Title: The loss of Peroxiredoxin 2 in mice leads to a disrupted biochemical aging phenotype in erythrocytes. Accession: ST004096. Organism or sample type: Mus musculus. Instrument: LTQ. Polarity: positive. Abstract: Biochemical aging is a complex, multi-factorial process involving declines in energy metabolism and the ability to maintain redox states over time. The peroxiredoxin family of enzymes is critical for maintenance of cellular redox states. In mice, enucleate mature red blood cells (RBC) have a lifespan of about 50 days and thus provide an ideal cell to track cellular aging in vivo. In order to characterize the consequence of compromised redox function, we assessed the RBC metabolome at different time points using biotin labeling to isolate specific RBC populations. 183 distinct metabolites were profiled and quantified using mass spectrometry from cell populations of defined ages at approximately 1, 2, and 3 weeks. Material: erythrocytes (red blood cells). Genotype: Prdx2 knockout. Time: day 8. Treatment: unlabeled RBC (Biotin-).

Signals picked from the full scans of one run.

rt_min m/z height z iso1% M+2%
6.27 293.1 1.8e4 - - -
6.27 899.5 1.8e4 - - -
6.27 634.5 1.3e4 - - -
6.27 659.4 1.3e4 - - -
6.27 186.2 9.0e4 - - -
6.27 234.1 7.9e4 - - -
6.27 519.1 5.0e4 - - -
6.27 226.2 3.7e4 - - -
6.27 320.6 3.2e4 - - -
6.27 267.2 2.9e4 - - -
6.27 486.3 2.7e4 - - -
6.27 264.0 2.4e4 - - -
6.27 241.2 2.3e4 - - -
6.27 447.0 2.2e4 - - -
6.27 405.2 2.0e4 - - -
6.27 443.3 1.8e4 - - -
6.27 429.1 1.8e4 - - -
6.27 664.7 1.6e4 - - -
6.27 669.1 1.2e4 - - -
6.28 100.2 3.6e4 - - -
6.28 272.1 2.6e4 - - -
6.28 886.3 2.5e4 - - -
6.28 540.1 2.0e4 - - -
6.28 537.6 1.7e4 - - -
6.28 922.5 1.4e4 - - -
6.28 598.7 1.4e4 - - -
6.28 541.2 1.3e4 - - -
6.28 436.5 8.2e4 - - -
6.28 835.2 5.1e4 - - -
6.28 290.1 2.2e4 - - -
6.28 527.9 2.2e4 - - -
6.28 470.1 1.6e4 - - -
6.28 275.1 1.6e4 - - -
6.28 276.0 1.3e4 - - -
6.29 496.1 3.3e4 - - -
6.29 903.7 2.3e4 - - -
6.29 287.0 2.3e4 - - -
6.29 315.1 1.9e4 - - -
6.29 608.2 1.8e4 - - -
6.29 430.7 1.5e4 - - -
6.29 461.2 1.5e4 - - -
6.29 685.0 1.2e4 - - -
6.29 622.3 1.2e4 - - -
6.29 601.3 1.1e4 - - -
6.30 834.2 2.3e4 - - -
6.30 546.2 2.2e4 - - -
6.30 292.1 2.1e4 - - -
6.30 322.8 2.1e4 - - -
6.30 314.0 1.9e4 - - -
6.30 439.9 2.6e4 - - -
6.30 288.1 2.2e4 - - -
6.30 311.0 1.8e4 - - -
6.30 306.1 1.8e4 - - -
6.30 341.9 1.3e4 - - -
6.31 246.0 8.7e4 - - -
6.31 229.1 6.0e4 - - -
6.31 230.1 2.4e4 - - -
6.32 204.1 8.4e4 - - -
6.32 203.0 7.6e4 - - -
6.32 325.3 3.2e4 - - -
6.32 254.1 2.0e4 - - -
6.32 277.0 1.6e4 - - -
6.32 316.5 1.3e4 - - -
6.33 172.1 9.0e4 - - -
6.33 202.0 6.9e4 - - -
6.33 409.9 4.1e4 - - -
6.33 227.1 2.6e4 - - -
6.33 233.1 2.3e4 - - -
6.33 273.9 1.8e4 - - -
6.33 413.4 1.2e4 - - -
6.33 336.8 8.1e4 1 33 -
6.33 171.2 5.9e4 - - -
6.33 247.1 2.3e4 - - -
6.33 321.8 1.8e4 - - -
6.33 249.1 1.8e4 - - -
6.33 368.4 1.5e4 - - -
6.34 336.0 3.4e4 - - -
6.34 215.1 3.0e4 - - -
6.34 257.1 2.7e4 - - -
6.34 258.0 2.3e4 - - -
6.34 387.4 1.9e4 - - -
6.35 286.0 2.4e4 - - -
6.35 308.2 1.7e4 - - -
6.35 384.6 1.2e4 - - -
6.35 231.1 2.7e4 - - -
6.35 284.1 2.1e4 - - -
6.35 242.1 2.0e4 - - -
6.35 268.0 2.0e4 - - -
6.35 309.9 1.9e4 - - -
6.35 263.1 1.6e4 - - -
6.35 341.3 1.4e4 - - -
6.35 348.3 1.3e4 - - -
6.35 439.2 1.2e4 - - -
6.35 413.8 1.1e4 - - -
6.36 298.0 3.6e4 - - -
6.36 309.0 3.1e4 - - -
6.36 410.3 3.0e4 - - -
6.36 339.9 1.5e4 - - -
6.37 295.0 3.4e4 - - -
6.37 526.2 2.9e4 - - -
